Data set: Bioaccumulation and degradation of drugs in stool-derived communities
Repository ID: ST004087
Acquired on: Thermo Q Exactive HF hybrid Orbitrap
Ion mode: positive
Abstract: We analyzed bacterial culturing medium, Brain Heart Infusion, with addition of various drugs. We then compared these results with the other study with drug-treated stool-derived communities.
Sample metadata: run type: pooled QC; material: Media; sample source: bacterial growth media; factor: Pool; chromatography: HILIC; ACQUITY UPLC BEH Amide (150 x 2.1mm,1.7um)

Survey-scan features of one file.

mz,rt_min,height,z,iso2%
233.915,0.34,4.4e6,-,-
159.149,0.34,4.2e6,-,-
157.134,0.34,4.1e6,-,-
142.962,0.34,3.7e6,1,13
235.913,0.34,3.7e6,-,-
72.081,0.34,3.7e6,-,-
140.962,0.34,2.7e6,-,-
142.959,0.34,2.4e6,-,-
111.969,0.34,2.1e6,-,-
182.165,0.34,2.1e6,-,-
238.228,0.34,2.1e6,-,-
88.076,0.34,1.9e6,-,-
286.891,0.34,1.9e6,-,-
145.979,0.34,1.9e6,-,-
155.118,0.34,1.7e6,-,-
144.138,0.34,1.6e6,-,-
366.798,0.34,1.6e6,-,-
259.894,0.34,1.4e6,-,-
115.123,0.34,1.3e6,-,-
100.933,0.34,1.2e6,-,-
110.522,0.34,9.0e5,-,-
462.727,0.34,8.8e5,-,-
156.150,0.34,8.7e5,-,-
212.074,0.34,8.7e5,-,-
114.964,0.34,7.9e5,-,-
368.794,0.34,7.8e5,-,-
141.952,0.34,7.7e5,-,-
147.977,0.34,7.4e5,-,-
141.953,0.34,6.6e5,-,-
141.990,0.34,6.3e5,-,-
118.123,0.34,5.7e5,-,-
137.107,0.34,5.6e5,-,-
125.107,0.34,5.6e5,-,-
114.956,0.34,5.4e5,-,-
496.713,0.34,5.4e5,-,-
142.956,0.34,5.2e5,-,-
363.801,0.34,5.0e5,-,-
146.948,0.34,5.0e5,-,-
141.928,0.34,4.7e5,-,-
141.949,0.34,4.6e5,-,-
